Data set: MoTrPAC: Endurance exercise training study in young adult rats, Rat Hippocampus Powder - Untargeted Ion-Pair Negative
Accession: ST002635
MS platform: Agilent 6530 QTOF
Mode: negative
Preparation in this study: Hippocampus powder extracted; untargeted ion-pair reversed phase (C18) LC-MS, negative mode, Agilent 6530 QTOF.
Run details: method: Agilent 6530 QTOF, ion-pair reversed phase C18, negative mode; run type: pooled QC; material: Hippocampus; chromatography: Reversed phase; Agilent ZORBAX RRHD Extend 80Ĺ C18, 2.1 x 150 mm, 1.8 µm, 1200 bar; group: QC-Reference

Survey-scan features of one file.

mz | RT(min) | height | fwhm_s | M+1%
980.017 | 0.20 | 2.4e5 | 4 | 20
982.992 | 0.20 | 2.8e4 | 4 | 18
955.972 | 0.20 | 1.8e4 | 4 | 24
965.999 | 0.20 | 7.0e3 | 3 | -
1037.931 | 0.20 | 5.3e3 | 3 | -
1155.976 | 0.20 | 4.4e3 | 4 | -
1062.019 | 0.20 | 4.2e3 | 3 | -
59.015 | 0.28 | 4.3e3 | 10 | -
955.011 | 1.01 | 7.3e3 | 6 | -
759.028 | 1.01 | 5.4e3 | 4 | -
972.980 | 1.01 | 4.6e3 | 4 | -
808.981 | 1.01 | 4.1e3 | 3 | -
1176.966 | 1.01 | 3.9e3 | 4 | -
1038.998 | 1.01 | 3.9e3 | 6 | -
986.961 | 1.01 | 3.4e3 | 4 | -
962.033 | 1.03 | 1.6e4 | 4 | -
706.955 | 1.03 | 5.1e3 | 6 | -
1117.973 | 1.03 | 3.9e3 | 4 | -
880.037 | 1.05 | 2.5e4 | 11 | -
627.014 | 1.05 | 6.0e3 | 8 | -
724.991 | 1.05 | 4.5e3 | 12 | -
888.994 | 1.05 | 4.3e3 | 11 | -
791.016 | 1.05 | 4.0e3 | 12 | -
1051.026 | 1.08 | 4.1e3 | 7 | -
731.008 | 1.10 | 2.1e5 | 11 | 19
649.005 | 1.10 | 1.9e5 | 11 | 20
895.013 | 1.10 | 1.3e5 | 11 | 25
746.981 | 1.10 | 1.2e5 | 11 | 21
910.986 | 1.10 | 1.2e5 | 11 | 24
828.984 | 1.10 | 1.1e5 | 11 | 24
992.989 | 1.10 | 1.0e5 | 11 | 27
977.015 | 1.10 | 1.0e5 | 11 | 29
664.979 | 1.10 | 9.8e4 | 11 | 19
1074.991 | 1.10 | 8.3e4 | 6 | 32
1059.017 | 1.10 | 7.6e4 | 6 | 31
582.977 | 1.10 | 6.4e4 | 11 | 15
1156.994 | 1.10 | 6.1e4 | 9 | 39
1008.963 | 1.10 | 5.7e4 | 6 | 30
926.960 | 1.10 | 5.6e4 | 9 | 26
1141.020 | 1.10 | 5.3e4 | 11 | 36
844.958 | 1.10 | 5.0e4 | 9 | 23
1090.965 | 1.10 | 4.9e4 | 6 | 35
762.955 | 1.10 | 4.4e4 | 9 | 22
1172.967 | 1.10 | 4.2e4 | 6 | 41
680.953 | 1.10 | 3.0e4 | 9 | 18
1024.935 | 1.10 | 2.1e4 | 6 | 28
942.931 | 1.10 | 1.9e4 | 7 | -
1106.936 | 1.10 | 1.8e4 | 7 | -
1188.941 | 1.10 | 1.8e4 | 6 | -
860.931 | 1.10 | 1.5e4 | 6 | 20
598.950 | 1.10 | 1.4e4 | 11 | 18
320.996 | 1.10 | 1.1e4 | 11 | -
1108.002 | 1.10 | 1.1e4 | 7 | 64
778.929 | 1.10 | 1.1e4 | 6 | 20
1164.983 | 1.10 | 9.9e3 | 6 | 57
1189.998 | 1.10 | 9.9e3 | 6 | -
1026.001 | 1.10 | 9.7e3 | 6 | 52
1197.997 | 1.10 | 9.6e3 | 6 | -
1115.994 | 1.10 | 9.6e3 | 9 | 70
1067.005 | 1.10 | 9.5e3 | 6 | 59
1149.008 | 1.10 | 8.7e3 | 6 | 71
1082.980 | 1.10 | 8.4e3 | 6 | 67
1033.992 | 1.10 | 8.2e3 | 6 | 65
1018.017 | 1.10 | 8.0e3 | 6 | -
418.971 | 1.10 | 7.8e3 | 6 | -
1123.978 | 1.10 | 7.6e3 | 4 | -
1100.019 | 1.10 | 7.4e3 | 9 | 69
1157.495 | 1.10 | 6.9e3 | 7 | 51
1122.915 | 1.10 | 6.8e3 | 6 | -
985.003 | 1.10 | 6.6e3 | 6 | 69
943.999 | 1.10 | 6.6e3 | 4 | -
1198.498 | 1.10 | 6.6e3 | 6 | -
944.933 | 1.10 | 6.6e3 | 6 | -
1041.979 | 1.10 | 6.5e3 | 8 | -
59.014 | 1.10 | 6.1e3 | 12 | -
696.927 | 1.10 | 5.9e3 | 6 | -
1108.508 | 1.10 | 5.7e3 | 6 | 128
1075.493 | 1.10 | 5.7e3 | 6 | 63
1059.516 | 1.10 | 5.7e3 | 8 | 33
1165.484 | 1.10 | 5.4e3 | 6 | 105
1141.521 | 1.10 | 5.1e3 | 6 | -
936.014 | 1.10 | 5.1e3 | 6 | 63
816.014 | 1.10 | 4.8e3 | 6 | -
1124.483 | 1.10 | 4.6e3 | 6 | -
993.493 | 1.10 | 4.6e3 | 6 | -
951.990 | 1.10 | 4.5e3 | 4 | 66
404.997 | 1.10 | 4.4e3 | 8 | -
1180.956 | 1.10 | 4.0e3 | 7 | -
1173.473 | 1.10 | 3.8e3 | 6 | -
1042.479 | 1.10 | 3.7e3 | 6 | -
653.086 | 1.10 | 3.5e3 | 6 | -
959.975 | 1.10 | 3.4e3 | 8 | -
813.010 | 1.11 | 1.5e5 | 11 | 23
567.003 | 1.11 | 1.4e5 | 11 | 16
387.024 | 1.11 | 8.8e4 | 11 | 11
485.000 | 1.11 | 7.0e4 | 11 | 14
305.021 | 1.11 | 5.9e4 | 8 | 10
141.016 | 1.11 | 5.5e4 | 11 | 7
402.998 | 1.11 | 3.7e4 | 11 | -
500.974 | 1.11 | 2.2e4 | 8 | 13
223.019 | 1.11 | 1.7e4 | 11 | 11
1040.911 | 1.11 | 6.9e3 | 6 | -
1067.503 | 1.11 | 5.3e3 | 9 | 105
1000.978 | 1.11 | 5.3e3 | 6 | 70
1026.505 | 1.11 | 4.8e3 | 6 | 103
1131.970 | 1.11 | 4.7e3 | 6 | 71
898.015 | 1.11 | 4.7e3 | 8 | -
516.948 | 1.11 | 4.4e3 | 8 | -
817.092 | 1.11 | 4.1e3 | 4 | -
735.089 | 1.11 | 3.8e3 | 6 | -
1091.469 | 1.11 | 3.7e3 | 5 | -
633.032 | 1.13 | 1.8e5 | 11 | 17
715.034 | 1.13 | 1.7e5 | 11 | 21
551.029 | 1.13 | 1.5e5 | 11 | 17
797.036 | 1.13 | 1.3e5 | 11 | 23
469.027 | 1.13 | 9.6e4 | 11 | 16
879.038 | 1.13 | 9.5e4 | 11 | -
961.041 | 1.13 | 6.8e4 | 11 | 27
1043.043 | 1.13 | 4.4e4 | 11 | -
772.998 | 1.15 | 1.3e4 | 5 | -
1019.006 | 1.15 | 1.3e4 | 4 | -
937.004 | 1.15 | 1.3e4 | 4 | -
855.001 | 1.15 | 1.3e4 | 5 | -
757.025 | 1.15 | 1.2e4 | 4 | -
1101.011 | 1.15 | 1.1e4 | 8 | 29
921.027 | 1.15 | 9.5e3 | 4 | -
1183.013 | 1.15 | 9.5e3 | 9 | 37
1034.983 | 1.15 | 8.4e3 | 11 | 33
952.978 | 1.15 | 6.7e3 | 9 | -
701.019 | 1.15 | 5.4e3 | 6 | -
865.021 | 1.15 | 3.8e3 | 11 | -
1117.993 | 1.15 | 3.6e3 | 6 | -
1004.016 | 1.16 | 4.3e3 | 8 | -
690.997 | 1.18 | 1.5e4 | 4 | -
675.021 | 1.18 | 1.5e4 | 4 | -
593.020 | 1.18 | 1.4e4 | 5 | -
608.994 | 1.18 | 1.3e4 | 4 | -
511.017 | 1.18 | 1.2e4 | 4 | -
526.990 | 1.18 | 8.3e3 | 4 | -
706.971 | 1.18 | 7.7e3 | 4 | -
788.973 | 1.18 | 7.4e3 | 5 | -
642.989 | 1.18 | 5.2e3 | 12 | -
806.994 | 1.18 | 4.9e3 | 12 | -
824.971 | 1.18 | 4.8e3 | 4 | -
726.987 | 1.18 | 4.7e3 | 4 | -
478.985 | 1.18 | 4.1e3 | 4 | -
906.971 | 1.18 | 3.8e3 | 4 | -
402.165 | 1.25 | 8.0e3 | 5 | 16
145.062 | 1.25 | 7.5e3 | 8 | -
638.212 | 1.25 | 5.8e3 | 5 | -
271.004 | 1.25 | 3.4e3 | 7 | -
381.110 | 1.26 | 3.3e4 | 6 | 16
631.139 | 1.26 | 2.0e4 | 5 | 21
756.154 | 1.26 | 1.8e4 | 4 | 22
749.080 | 1.26 | 1.6e4 | 5 | 20
874.095 | 1.26 | 1.2e4 | 4 | -
881.169 | 1.26 | 1.2e4 | 4 | 31
506.125 | 1.26 | 1.1e4 | 5 | 16
1006.183 | 1.26 | 9.7e3 | 4 | -
1131.197 | 1.26 | 8.0e3 | 3 | 35
763.227 | 1.26 | 6.7e3 | 4 | -
888.242 | 1.26 | 5.2e3 | 5 | -
124.008 | 1.28 | 4.1e4 | 6 | 5
499.051 | 1.28 | 2.4e4 | 4 | 14
249.022 | 1.28 | 1.7e4 | 6 | -
624.067 | 1.28 | 1.4e4 | 4 | 16
79.958 | 1.28 | 3.9e3 | 6 | -
278.982 | 1.30 | 1.6e4 | 4 | 18
286.060 | 1.30 | 1.0e4 | 5 | 14
630.122 | 1.30 | 7.3e3 | 4 | -
755.136 | 1.30 | 6.3e3 | 4 | -
411.076 | 1.30 | 4.6e3 | 4 | -
505.107 | 1.30 | 4.5e3 | 5 | -
880.150 | 1.30 | 4.2e3 | 4 | -
432.129 | 1.30 | 4.1e3 | 5 | -
661.105 | 1.30 | 3.7e3 | 4 | -
637.193 | 1.30 | 3.5e3 | 3 | -
367.106 | 1.33 | 1.9e4 | 4 | -
366.109 | 1.33 | 6.0e3 | 4 | -
140.012 | 1.43 | 4.5e3 | 5 | -
464.098 | 1.43 | 3.5e3 | 5 | -
116.072 | 1.45 | 3.5e3 | 6 | -
151.026 | 2.23 | 8.9e3 | 12 | -
523.157 | 2.36 | 4.1e3 | 10 | -
116.929 | 2.38 | 1.2e4 | 26 | 16
447.173 | 2.38 | 3.6e3 | 9 | -
365.169 | 2.38 | 3.5e3 | 7 | -
243.062 | 2.39 | 1.1e4 | 10 | 14
374.157 | 2.39 | 1.1e4 | 9 | 23
436.242 | 2.39 | 5.6e3 | 6 | -
518.245 | 2.39 | 4.8e3 | 8 | -
283.164 | 2.39 | 4.4e3 | 8 | -
512.226 | 2.39 | 4.3e3 | 7 | 26
396.139 | 2.39 | 4.2e3 | 10 | -
359.150 | 2.39 | 3.8e3 | 8 | -
589.319 | 2.39 | 3.6e3 | 6 | -
380.178 | 2.39 | 3.4e3 | 8 | -
430.223 | 2.41 | 5.6e3 | 6 | -
441.153 | 2.41 | 3.5e3 | 11 | 33
487.131 | 2.48 | 4.5e3 | 11 | 40
